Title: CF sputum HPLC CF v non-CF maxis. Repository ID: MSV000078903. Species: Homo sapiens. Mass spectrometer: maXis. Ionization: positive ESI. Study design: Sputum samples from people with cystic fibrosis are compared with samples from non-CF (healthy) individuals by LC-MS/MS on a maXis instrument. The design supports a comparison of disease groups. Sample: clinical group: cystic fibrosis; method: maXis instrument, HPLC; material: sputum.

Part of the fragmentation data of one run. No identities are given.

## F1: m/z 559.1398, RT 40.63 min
m/z | I (%)
:-: | :-:
81.9953 | 1.7
104.1057 | 4.9
105.1073 | 1.9
184.0771 | 1.8
223.1416 | 2.0
255.2495 | 1.7
273.1695 | 1.7
287.0101 | 2.0
349.2115 | 1.6
357.0601 | 1.6
363.1636 | 1.8
417.1721 | 1.7
425.3172 | 1.4
454.4428 | 1.9
499.3239 | 3.8
500.3193 | 1.5
501.2955 | 2.0
515.3088 | 2.0
554.3239 | 2.4
556.1368 | 3.1
556.3729 | 1.8
557.0843 | 1.7
557.3664 | 1.7
557.4128 | 1.9
559.1321 | 100.0

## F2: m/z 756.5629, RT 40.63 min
m/z | I (%)
:-: | :-:
120.9648 | 7.9
122.1052 | 5.8
123.1201 | 6.0
124.9979 | 8.9
146.9818 | 100.0
147.9852 | 9.6
164.0090 | 7.7
184.0738 | 93.3
185.0760 | 6.0
203.1806 | 7.0
206.1974 | 7.0
226.9532 | 14.7
339.2928 | 8.9
346.3401 | 6.5
349.2123 | 12.7
350.2088 | 7.2
351.2200 | 7.0
361.2755 | 31.2
362.2798 | 22.4
392.2948 | 11.3
393.2943 | 8.7
441.2372 | 7.5
485.1869 | 11.3
551.5018 | 12.7
552.5066 | 10.8
573.4859 | 37.5
574.4861 | 10.6
575.4900 | 6.2
613.5578 | 6.7
697.4765 | 35.8
698.4909 | 19.7
699.4750 | 9.6
709.5083 | 7.2
710.5010 | 7.5
714.5397 | 6.7
756.5519 | 74.0

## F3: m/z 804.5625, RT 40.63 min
m/z | I (%)
:-: | :-:
110.0310 | 4.9
119.0836 | 4.5
146.9802 | 36.7
164.0078 | 11.5
171.1205 | 4.7
184.0730 | 100.0
217.1652 | 4.2
226.9559 | 10.6
282.2806 | 4.5
313.2799 | 7.6
362.9246 | 6.8
386.2732 | 4.7
387.2827 | 11.7
388.2825 | 4.2
389.3179 | 5.9
398.2256 | 5.1
446.3376 | 5.1
478.3173 | 4.2
485.1902 | 5.1
489.2340 | 4.2
492.2532 | 5.1
500.3044 | 9.6
599.4979 | 8.1
601.5308 | 5.9
605.9274 | 4.5
621.4827 | 24.2
622.4882 | 17.2
623.5009 | 8.9
637.5729 | 4.2
665.6670 | 4.5
745.4781 | 59.2
746.4901 | 19.5
747.4973 | 7.6
760.5144 | 5.9
769.5824 | 5.1
804.5524 | 48.6

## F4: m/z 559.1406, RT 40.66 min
m/z | I (%)
:-: | :-:
104.1071 | 100.0
105.1113 | 36.8
158.9714 | 38.2
223.0733 | 32.4
264.2645 | 26.5
266.1568 | 33.8
284.2514 | 33.8
297.2789 | 47.1
299.0679 | 25.0
299.2051 | 27.9
313.2951 | 30.9
337.0971 | 29.4
349.2060 | 38.2
353.2412 | 29.4
356.0661 | 26.5
358.0743 | 47.1
371.1328 | 35.3
372.1140 | 27.9
413.2868 | 36.8
454.3918 | 30.9
499.3098 | 30.9
500.3272 | 23.5
501.2482 | 36.8
501.2817 | 22.1
513.4780 | 33.8
538.3292 | 29.4
539.5107 | 27.9
555.7523 | 30.9
556.0148 | 29.4
557.3641 | 25.0
557.4346 | 30.9

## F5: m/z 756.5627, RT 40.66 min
m/z | I (%)
:-: | :-:
107.0875 | 4.5
141.1597 | 4.2
145.9955 | 5.7
146.9819 | 73.8
158.9652 | 5.7
161.1304 | 4.2
164.0091 | 9.9
167.0000 | 4.2
184.0733 | 100.0
188.1781 | 4.7
203.1823 | 6.8
204.1852 | 4.5
226.9534 | 6.6
270.2249 | 5.0
308.3041 | 5.9
331.2748 | 5.7
339.2858 | 5.6
349.2104 | 15.5
352.3376 | 4.2
361.2741 | 18.1
362.2765 | 7.5
392.2934 | 10.6
393.2887 | 4.5
417.1985 | 5.7
419.3253 | 4.3
478.3273 | 5.2
485.1914 | 11.6
487.1951 | 5.9
551.4990 | 10.6
552.5123 | 5.6
573.4828 | 28.3
574.4933 | 10.8
697.4804 | 29.0
698.4859 | 18.8
699.4975 | 8.7
756.5518 | 42.2

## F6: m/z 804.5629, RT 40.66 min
m/z | I (%)
:-: | :-:
90.9800 | 7.2
114.0248 | 5.8
120.9650 | 6.6
146.9824 | 35.7
147.1171 | 5.8
159.9691 | 7.5
164.0130 | 15.8
165.0071 | 5.5
166.0712 | 5.5
181.1593 | 5.8
184.0737 | 100.0
185.0755 | 10.2
226.9517 | 8.9
232.2037 | 6.4
304.0806 | 5.8
386.2792 | 5.5
416.3034 | 6.6
425.1157 | 5.5
441.2346 | 5.5
478.3237 | 5.5
529.2390 | 6.1
599.4978 | 9.4
621.4886 | 44.9
622.4857 | 16.3
625.5342 | 7.2
660.5557 | 10.0
726.5525 | 5.5
736.5813 | 5.5
745.4751 | 21.3
746.4758 | 12.5
747.4812 | 9.1
748.5003 | 7.2
749.5085 | 6.9
758.4964 | 10.8
759.5136 | 5.8
804.5577 | 34.6

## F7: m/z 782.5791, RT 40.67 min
m/z | I (%)
:-: | :-:
146.9825 | 6.1
184.0737 | 100.0
185.0756 | 12.0
577.5179 | 4.0
599.5114 | 4.0
782.5698 | 12.2

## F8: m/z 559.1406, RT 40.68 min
m/z | I (%)
:-: | :-:
104.1041 | 62.3
146.9845 | 35.9
225.0618 | 35.9
226.9568 | 47.2
259.1682 | 39.7
262.7298 | 37.7
269.2438 | 35.9
283.0402 | 41.5
297.0802 | 39.7
299.0536 | 39.7
303.0512 | 34.0
349.2130 | 79.3
350.2137 | 39.7
355.0682 | 41.5
357.0749 | 34.0
368.2507 | 43.4
417.3346 | 51.0
499.3138 | 100.0
510.1049 | 49.1
511.0798 | 35.9
542.5260 | 71.7
554.8577 | 35.9
555.5510 | 39.7
557.0938 | 43.4
557.4102 | 32.1
557.5209 | 35.9

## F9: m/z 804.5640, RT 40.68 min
m/z | I (%)
:-: | :-:
120.9672 | 11.1
146.9804 | 26.3
147.9854 | 6.5
164.0085 | 12.7
174.1349 | 7.7
184.0739 | 100.0
185.0765 | 8.7
186.0759 | 7.1
203.1767 | 9.3
217.1213 | 6.8
226.9521 | 6.8
293.2308 | 7.1
349.2116 | 10.8
385.2812 | 8.4
399.2975 | 6.5
430.9123 | 10.2
441.2401 | 6.5
446.3461 | 7.4
463.2498 | 7.4
526.3480 | 7.7
548.3423 | 11.8
599.5039 | 7.4
600.5011 | 12.1
619.5248 | 8.1
621.4862 | 57.0
622.4869 | 17.0
682.5983 | 8.4
745.4784 | 58.2
746.4883 | 31.3
747.4901 | 13.6
749.5226 | 10.2
757.5434 | 7.1
758.5151 | 12.4
782.5815 | 6.8
801.5613 | 9.0
804.5551 | 80.5

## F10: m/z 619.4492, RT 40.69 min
m/z | I (%)
:-: | :-:
138.0558 | 10.9
158.9624 | 12.0
226.9554 | 23.4
235.1365 | 10.3
252.1209 | 10.9
264.2663 | 11.4
265.1879 | 10.3
267.1698 | 10.3
284.2549 | 10.9
284.2917 | 10.3
309.0901 | 10.3
316.1910 | 12.0
349.2103 | 100.0
350.2151 | 28.8
409.7942 | 10.9
481.1528 | 7.6
533.3062 | 10.9
546.2556 | 15.8
616.5839 | 16.9
617.2975 | 11.4
617.4818 | 10.9
617.5892 | 10.3

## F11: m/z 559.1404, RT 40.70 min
m/z | I (%)
:-: | :-:
158.9583 | 0.8
225.0457 | 0.7
226.9475 | 0.9
286.0143 | 0.5
296.3169 | 0.5
349.2142 | 0.5
356.0679 | 0.8
357.0685 | 0.8
499.3180 | 1.0
500.3266 | 0.5
559.1331 | 100.0

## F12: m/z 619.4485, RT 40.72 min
m/z | I (%)
:-: | :-:
133.1029 | 5.6
226.9495 | 24.7
235.1185 | 5.9
236.2375 | 5.1
322.2691 | 3.5
335.1439 | 7.0
349.2121 | 51.9
350.2159 | 12.9
354.3412 | 5.9
363.2587 | 5.4
417.1756 | 5.4
422.2557 | 5.9
485.1863 | 5.6
517.3424 | 5.4
557.5262 | 5.9
588.1920 | 6.5
589.2099 | 6.2
616.4271 | 5.4
617.3450 | 5.4
617.3829 | 7.3
617.5139 | 4.6
617.5684 | 4.0
619.4420 | 100.0

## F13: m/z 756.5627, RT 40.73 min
m/z | I (%)
:-: | :-:
85.0460 | 6.2
96.0924 | 5.5
120.9656 | 8.9
131.0884 | 5.7
146.9816 | 100.0
164.0060 | 5.5
171.1154 | 5.7
184.0728 | 92.9
201.1698 | 5.7
226.9512 | 10.8
230.1273 | 5.7
307.2999 | 7.8
337.2670 | 6.0
338.1204 | 5.7
339.2817 | 13.3
340.2917 | 7.1
349.2051 | 12.6
361.2751 | 24.5
362.2760 | 16.7
365.3305 | 5.5
392.2953 | 10.1
393.2980 | 9.6
478.2569 | 5.5
485.1855 | 17.2
500.3723 | 6.0
551.5035 | 12.4
573.4886 | 31.2
574.4896 | 12.4
575.4788 | 8.3
615.5688 | 6.0
666.4835 | 6.2
697.1889 | 6.0
697.4747 | 43.4
698.4795 | 18.6
699.4871 | 7.8
709.5143 | 6.4

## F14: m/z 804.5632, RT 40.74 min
m/z | I (%)
:-: | :-:
120.9722 | 9.2
124.0197 | 8.8
146.9818 | 55.9
147.9818 | 7.5
159.1154 | 8.5
164.0088 | 14.2
167.9959 | 6.4
171.1207 | 6.8
184.0732 | 100.0
185.0805 | 22.7
226.9491 | 8.8
249.2220 | 7.8
362.9269 | 7.5
385.2748 | 10.8
387.2874 | 9.5
416.2877 | 7.5
421.1696 | 6.8
433.2755 | 6.8
463.1432 | 7.1
518.4236 | 7.1
537.9239 | 9.2
573.4727 | 6.8
599.5077 | 9.2
621.4886 | 68.1
622.4859 | 19.3
623.5090 | 21.0
745.4815 | 35.9
746.4816 | 18.3
747.4819 | 12.5
756.5267 | 9.2
758.5069 | 9.8
760.5590 | 6.8
800.5842 | 9.8
801.5859 | 12.9
802.5618 | 8.1
804.5544 | 80.7

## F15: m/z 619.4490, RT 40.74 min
m/z | I (%)
:-: | :-:
153.0625 | 20.0
153.0920 | 17.5
158.9624 | 38.3
169.1912 | 20.8
181.0873 | 17.5
189.1368 | 15.8
236.2416 | 20.8
255.1195 | 17.5
264.2727 | 15.8
265.9657 | 15.8
295.1065 | 21.7
333.2430 | 20.0
349.2131 | 100.0
350.2207 | 36.7
417.1961 | 22.5
443.3440 | 20.0
481.1629 | 18.3
485.1019 | 16.7
617.1984 | 19.2
617.3156 | 15.8
617.4066 | 20.8

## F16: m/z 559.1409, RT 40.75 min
m/z | I (%)
:-: | :-:
104.1063 | 55.6
223.0636 | 84.2
226.9463 | 61.9
357.0664 | 100.0
499.3167 | 52.4
500.3192 | 63.5

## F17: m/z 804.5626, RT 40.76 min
m/z | I (%)
:-: | :-:
116.1170 | 6.0
117.0895 | 5.4
146.9856 | 10.3
147.9816 | 7.1
164.0035 | 15.7
184.0737 | 100.0
185.0745 | 6.9
192.1810 | 5.4
207.1033 | 5.7
226.9552 | 8.3
261.2108 | 5.4
305.0000 | 5.7
360.2686 | 5.4
362.9190 | 6.0
375.2269 | 5.4
383.2762 | 6.3
385.2672 | 6.9
387.2865 | 11.7
388.3372 | 5.7
418.9483 | 6.0
489.2411 | 5.4
508.2652 | 6.9
542.4932 | 5.7
544.3517 | 6.0
564.5040 | 5.4
599.4954 | 24.0
621.4866 | 24.0
622.4951 | 20.0
623.4896 | 7.4
623.5410 | 7.1
665.5668 | 6.0
743.4946 | 11.4
745.4852 | 37.4
746.4756 | 11.7
749.5014 | 13.7
756.5606 | 6.0

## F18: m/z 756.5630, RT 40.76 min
m/z | I (%)
:-: | :-:
98.9805 | 4.0
106.8531 | 4.0
117.0680 | 6.0
120.9632 | 9.4
146.9818 | 76.7
163.1454 | 8.5
164.0095 | 7.2
164.9937 | 4.2
184.0726 | 100.0
185.0804 | 5.5
226.9506 | 14.4
294.3202 | 5.7
339.2714 | 4.2
349.2149 | 10.9
361.2750 | 16.2
362.2791 | 14.7
363.2896 | 9.4
392.2859 | 5.7
417.1940 | 5.5
452.2879 | 4.0
485.1834 | 10.2
486.1977 | 4.2
509.4896 | 4.5
551.5020 | 10.9
552.5057 | 6.0
573.3597 | 4.4
573.4819 | 29.2
574.4844 | 13.7
613.5524 | 5.4
697.4713 | 33.5
698.4851 | 11.9

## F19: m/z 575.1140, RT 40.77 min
m/z | I (%)
:-: | :-:
135.0780 | 50.0
159.0625 | 38.0
180.0238 | 42.0
245.1084 | 44.0
251.0864 | 38.0
263.1133 | 40.0
265.9589 | 40.0
272.0926 | 44.0
299.1465 | 40.0
299.1981 | 50.0
301.2236 | 40.0
365.3148 | 38.0
375.2322 | 30.0
376.2250 | 40.0
540.4345 | 44.0
573.4062 | 100.0
573.4460 | 38.0
573.5280 | 28.0

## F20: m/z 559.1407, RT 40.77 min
m/z | I (%)
:-: | :-:
225.0406 | 0.6
299.0618 | 0.6
559.1333 | 100.0

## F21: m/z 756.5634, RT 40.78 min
m/z | I (%)
:-: | :-:
119.0881 | 7.0
120.9688 | 5.0
133.1052 | 5.2
135.1221 | 5.2
146.9827 | 60.8
147.9794 | 5.2
149.1341 | 5.0
164.0087 | 20.9
184.0732 | 100.0
185.0771 | 8.5
226.9537 | 7.2
307.2979 | 11.3
317.3270 | 5.4
337.1035 | 10.2
339.2888 | 8.7
350.2159 | 6.5
361.2741 | 16.6
362.2792 | 10.0
362.9301 | 8.1
364.2958 | 7.4
392.2941 | 7.8
393.2995 | 8.3
411.2446 | 5.0
417.1942 | 5.0
478.3300 | 7.0
551.5055 | 10.5
552.5079 | 7.2
553.5195 | 5.7
573.4831 | 35.5
574.4891 | 13.9
574.5271 | 7.0
613.5648 | 8.1
643.5815 | 5.2
689.3680 | 5.9
697.4829 | 35.1
698.4841 | 13.9

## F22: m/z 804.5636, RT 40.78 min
m/z | I (%)
:-: | :-:
111.1224 | 8.9
120.9678 | 15.4
121.0990 | 9.3
144.8903 | 9.6
146.9819 | 33.2
155.1752 | 8.5
158.9642 | 13.5
164.0063 | 29.3
177.1096 | 9.3
177.1593 | 8.9
180.9108 | 8.1
183.8750 | 8.9
184.0741 | 100.0
185.0723 | 11.2
185.1308 | 9.6
186.0760 | 9.6
226.9518 | 13.9
239.2396 | 10.4
307.2928 | 13.9
314.2850 | 8.5
362.9858 | 8.9
387.2895 | 14.7
430.9120 | 15.1
431.9150 | 10.4
489.2387 | 8.1
545.4105 | 9.3
621.4852 | 44.0
622.4892 | 17.4
623.5071 | 8.1
662.8954 | 8.1
745.4889 | 38.2
746.4816 | 17.0
749.4770 | 10.8
800.5526 | 15.1
801.6626 | 8.5
804.5535 | 68.4

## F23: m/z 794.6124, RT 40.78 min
m/z | I (%)
:-: | :-:
73.0897 | 4.4
146.9809 | 27.8
149.0309 | 4.8
164.0079 | 12.9
184.0734 | 100.0
185.0753 | 13.6
198.9763 | 9.7
206.0612 | 5.5
213.1498 | 4.8
216.9867 | 4.6
226.9562 | 4.8
287.2731 | 4.8
294.9374 | 5.1
306.9478 | 4.6
350.2177 | 4.6
362.9252 | 6.4
363.9486 | 4.6
421.2349 | 4.6
422.8768 | 4.6
430.9113 | 4.8
487.2611 | 4.6
609.5008 | 5.3
611.5234 | 8.3
666.5014 | 5.3
667.4487 | 4.6
725.5669 | 6.7
728.1082 | 5.3
732.5087 | 6.2
733.5241 | 5.5
735.5292 | 25.8
736.5334 | 13.8
737.5513 | 8.5
738.5076 | 7.8
738.5519 | 12.4
792.5602 | 8.0
794.6013 | 36.1

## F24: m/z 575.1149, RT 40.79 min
m/z | I (%)
:-: | :-:
50.9379 | 70.0
149.0430 | 76.7
158.9631 | 56.7
165.0864 | 70.0
235.1214 | 66.7
350.2884 | 76.7
375.2339 | 63.3
433.3003 | 70.0
445.3892 | 90.0
572.3796 | 63.3
573.1754 | 63.3
573.4189 | 100.0
573.5059 | 50.0

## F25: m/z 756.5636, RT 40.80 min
m/z | I (%)
:-: | :-:
107.0856 | 5.2
120.9665 | 6.1
133.1110 | 5.5
146.9816 | 38.7
147.9828 | 5.7
155.1852 | 6.8
159.1155 | 5.5
164.0070 | 8.0
182.0208 | 8.9
184.0737 | 100.0
226.9499 | 19.6
245.2209 | 5.0
296.2073 | 5.2
307.3020 | 5.7
310.1994 | 5.9
339.2903 | 11.8
349.2102 | 10.0
361.2711 | 32.3
362.2787 | 14.6
363.2815 | 9.3
389.2865 | 5.0
392.2944 | 10.2
393.2950 | 7.1
478.3309 | 5.9
486.2057 | 6.1
551.5052 | 12.1
552.5164 | 5.5
573.4859 | 27.6
574.4896 | 15.9
611.5643 | 5.5
612.5366 | 6.6
697.4772 | 44.0
698.4908 | 14.8
699.4825 | 7.5
752.5751 | 7.7
756.5526 | 33.3

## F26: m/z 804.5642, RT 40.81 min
m/z | I (%)
:-: | :-:
105.0667 | 6.0
120.9635 | 7.2
133.0616 | 6.0
145.9960 | 8.1
146.9812 | 15.1
148.9824 | 7.8
164.0071 | 12.5
184.0732 | 100.0
195.0889 | 6.0
204.1814 | 6.6
214.1553 | 8.1
217.1889 | 7.2
226.9509 | 10.7
251.2317 | 6.6
320.3446 | 6.3
356.1548 | 6.6
362.9368 | 11.0
386.2865 | 14.7
387.2893 | 16.0
414.1811 | 7.8
419.3245 | 6.3
430.9059 | 11.6
469.9369 | 7.8
478.3353 | 7.5
599.4932 | 8.1
621.4889 | 41.7
659.5300 | 14.1
661.5603 | 6.9
745.4808 | 22.9
746.4879 | 16.0
747.4901 | 11.9
748.4684 | 8.1
750.5203 | 8.8
757.5097 | 11.3
790.5950 | 7.5
804.5522 | 41.1

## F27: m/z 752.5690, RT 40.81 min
m/z | I (%)
:-: | :-:
95.0846 | 6.1
105.0732 | 6.9
117.0710 | 9.9
129.0532 | 6.1
131.0886 | 6.9
143.0874 | 6.6
146.9818 | 40.6
158.9645 | 10.7
161.1331 | 8.9
164.0066 | 30.1
184.0734 | 54.6
203.1835 | 11.0
226.9549 | 11.2
269.2305 | 7.9
287.2429 | 7.9
307.2969 | 23.2
361.2733 | 100.0
362.2809 | 20.9
363.2833 | 11.7
386.2772 | 11.7
389.3000 | 8.4
392.2909 | 16.8
393.3017 | 7.9
430.9172 | 6.6
484.2584 | 6.6
551.5097 | 9.7
573.4885 | 14.3
574.4826 | 10.5
609.5238 | 8.4
611.5398 | 8.2
612.5562 | 8.4
614.5523 | 7.1
697.4830 | 21.7
698.4823 | 9.7
709.5141 | 8.2
710.5468 | 6.6

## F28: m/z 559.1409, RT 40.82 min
m/z | I (%)
:-: | :-:
225.0651 | 100.0
358.0677 | 79.6

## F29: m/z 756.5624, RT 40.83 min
m/z | I (%)
:-: | :-:
74.0308 | 6.5
97.0633 | 5.8
119.0849 | 5.4
133.1050 | 5.1
135.0064 | 5.6
146.9813 | 100.0
147.9800 | 7.7
184.0733 | 94.9
226.9514 | 10.5
239.2402 | 5.8
307.3049 | 8.2
339.2886 | 7.0
361.2710 | 29.7
362.2780 | 23.4
363.2896 | 7.5
365.1324 | 6.8
393.2918 | 7.2
441.2455 | 10.0
486.2108 | 5.4
500.3098 | 5.4
551.5024 | 15.2
551.6026 | 5.4
552.5014 | 8.4
573.4828 | 22.7
574.4910 | 12.6
574.5600 | 5.6
575.4934 | 8.4
610.3837 | 6.3
612.5447 | 8.4
613.5484 | 6.1
689.5029 | 7.5
697.4701 | 28.5
698.4733 | 22.7
699.4792 | 5.4
753.5585 | 9.1
756.5576 | 32.5

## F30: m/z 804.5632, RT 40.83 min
m/z | I (%)
:-: | :-:
119.0847 | 6.5
133.1027 | 5.9
146.9809 | 13.7
156.9408 | 5.2
164.0085 | 16.5
183.9853 | 5.4
184.0734 | 100.0
185.0780 | 7.2
186.0839 | 5.2
197.1796 | 6.7
226.9471 | 10.6
308.1957 | 5.9
313.2492 | 5.2
362.9285 | 15.0
385.2671 | 10.3
387.2893 | 10.1
392.2491 | 7.2
430.9228 | 8.0
443.2136 | 5.4
479.3568 | 5.4
486.2985 | 5.7
599.5253 | 6.5
621.4915 | 17.3
622.4869 | 10.1
624.5060 | 5.9
625.5138 | 6.5
627.5270 | 5.4
650.3467 | 5.7
740.5577 | 7.5
745.3536 | 7.5
745.4722 | 33.3
746.4814 | 12.9
747.4904 | 8.0
768.8100 | 6.2
801.5574 | 8.3
804.5612 | 41.1

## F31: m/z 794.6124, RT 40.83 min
m/z | I (%)
:-: | :-:
145.9978 | 4.1
146.9808 | 14.9
164.0068 | 16.5
170.9358 | 4.1
184.0284 | 5.1
184.0719 | 100.0
185.0761 | 10.6
185.9836 | 4.5
226.9541 | 7.5
270.9748 | 4.1
287.2457 | 5.1
352.2889 | 4.9
405.2586 | 5.7
437.1905 | 4.1
487.2553 | 4.5
525.3354 | 4.3
543.4846 | 4.9
589.5630 | 6.5
611.5112 | 4.1
666.4840 | 7.1
725.5501 | 9.8
726.5576 | 5.5
735.5266 | 19.6
736.5276 | 10.8
737.5372 | 5.3
738.5472 | 5.5
755.5164 | 4.3
757.5753 | 4.1
791.4863 | 5.7
791.5663 | 4.9
791.9637 | 4.3
792.4768 | 5.5
794.6069 | 27.1

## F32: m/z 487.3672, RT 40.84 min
m/z | I (%)
:-: | :-:
142.9368 | 5.6
147.0085 | 4.3
151.0226 | 4.3
164.0813 | 6.2
176.0315 | 4.3
233.1103 | 4.3
265.1133 | 4.9
270.9951 | 4.3
328.2384 | 4.3
485.1223 | 5.4
485.3243 | 3.2
487.3612 | 100.0

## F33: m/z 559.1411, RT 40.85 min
m/z | I (%)
:-: | :-:
559.1314 | 100.0

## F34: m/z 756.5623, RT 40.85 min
m/z | I (%)
:-: | :-:
120.9676 | 8.8
121.1010 | 4.8
125.0006 | 4.6
146.9812 | 46.1
164.0086 | 11.9
164.9926 | 6.9
175.1410 | 4.6
184.0732 | 100.0
185.0734 | 6.7
204.1809 | 7.7
205.1195 | 5.2
226.9526 | 9.8
269.2240 | 4.6
277.1829 | 4.6
308.3007 | 6.1
337.1102 | 6.9
338.0978 | 5.4
341.2857 | 5.0
349.2058 | 6.5
361.2757 | 21.7
362.2761 | 20.5
363.2870 | 8.8
391.7609 | 5.8
393.2916 | 4.8
551.4981 | 14.8
552.5099 | 6.3
573.4828 | 14.0
574.4946 | 12.3
611.5394 | 6.1
689.5548 | 4.8
693.4602 | 5.6
697.4834 | 32.6
698.4818 | 14.0
699.4830 | 7.5
709.5061 | 4.8
753.4028 | 5.2

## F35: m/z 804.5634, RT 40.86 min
m/z | I (%)
:-: | :-:
90.9780 | 5.5
120.9661 | 6.9
136.0803 | 5.5
146.9858 | 22.0
158.9635 | 6.6
164.0052 | 15.3
165.0146 | 5.8
184.0725 | 100.0
184.1309 | 6.9
197.9704 | 5.8
226.9515 | 11.6
319.3058 | 6.4
337.2831 | 5.8
362.9306 | 7.8
363.9331 | 5.8
375.3037 | 6.4
386.2750 | 8.4
387.2739 | 6.9
388.2848 | 6.4
430.9136 | 14.2
480.7201 | 5.5
492.2748 | 8.1
535.3668 | 6.6
548.3154 | 7.8
567.3652 | 6.4
573.4764 | 5.8
599.5054 | 8.1
621.4901 | 29.5
622.4898 | 11.3
623.4847 | 10.1
679.4430 | 6.4
744.5286 | 7.5
745.4700 | 27.2
746.4719 | 24.6
776.5855 | 10.4
800.5401 | 6.4

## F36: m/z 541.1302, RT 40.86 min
m/z | I (%)
:-: | :-:
128.9495 | 42.6
129.9855 | 38.3
149.0549 | 42.6
168.0652 | 40.4
184.0715 | 40.4
221.0851 | 42.6
221.9698 | 51.1
225.0540 | 55.3
226.9516 | 31.9
227.0354 | 36.2
266.9983 | 87.2
269.0005 | 36.2
277.1597 | 55.3
281.0593 | 40.4
285.0110 | 40.4
286.0164 | 31.9
287.0570 | 48.9
297.0799 | 40.4
297.2821 | 40.4
299.0724 | 31.9
300.0638 | 74.5
303.0205 | 46.8
343.0105 | 51.1
355.0729 | 61.7
356.0749 | 55.3
357.0694 | 100.0
358.0687 | 78.7
360.0354 | 42.6
362.0149 | 38.3
363.2580 | 40.4
407.3143 | 42.6
497.3119 | 80.9
538.4015 | 36.2
539.2069 | 68.1
539.2610 | 44.7
539.3949 | 48.9

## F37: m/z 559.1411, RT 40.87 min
m/z | I (%)
:-: | :-:
559.1320 | 100.0

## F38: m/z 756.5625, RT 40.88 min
m/z | I (%)
:-: | :-:
119.0857 | 9.4
123.1178 | 6.0
146.9820 | 35.5
147.0085 | 5.5
158.9121 | 6.5
160.8956 | 6.2
164.0092 | 7.4
165.0070 | 5.1
184.0734 | 100.0
185.0682 | 5.1
185.1034 | 6.2
216.1817 | 5.1
247.2357 | 5.5
288.1966 | 5.5
307.3004 | 11.3
315.2686 | 5.5
335.1468 | 5.5
339.2895 | 9.2
361.2729 | 26.7
362.2788 | 14.3
363.2833 | 7.1
364.2951 | 5.1
391.9576 | 5.1
418.3054 | 7.6
459.2399 | 5.5
551.4930 | 11.1
573.4836 | 24.2
574.4875 | 13.1
612.5368 | 9.2
615.5490 | 5.1
617.4870 | 5.5
695.5102 | 7.4
697.4753 | 32.5
698.4815 | 21.7
699.4841 | 8.8
709.5098 | 5.1

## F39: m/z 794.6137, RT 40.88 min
m/z | I (%)
:-: | :-:
103.0203 | 4.6
145.9930 | 7.5
146.9814 | 25.5
164.0058 | 16.5
184.0726 | 100.0
185.0754 | 11.6
186.0749 | 5.7
216.9951 | 5.9
226.9490 | 12.5
263.2422 | 4.8
366.2462 | 4.8
369.2926 | 5.1
389.2975 | 6.2
393.3050 | 5.1
407.2689 | 4.8
430.9142 | 6.4
500.2913 | 4.6
585.5283 | 4.6
592.5964 | 6.6
611.5032 | 7.9
611.5215 | 6.2
666.4793 | 9.2
723.4684 | 4.6
725.5581 | 9.2
726.5558 | 5.3
731.4893 | 6.8
733.5299 | 5.7
735.5284 | 21.3
736.5287 | 18.9
737.5360 | 17.8
741.2664 | 4.6
754.5110 | 4.8
791.5207 | 12.1
791.5789 | 5.5
792.4821 | 6.6
794.6030 | 56.5

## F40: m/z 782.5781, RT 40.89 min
m/z | I (%)
:-: | :-:
146.9810 | 10.9
158.9597 | 4.0
184.0731 | 100.0
185.0758 | 16.4
226.9485 | 7.9
430.9099 | 5.5
714.5406 | 4.5
723.4918 | 6.8
782.5694 | 10.6
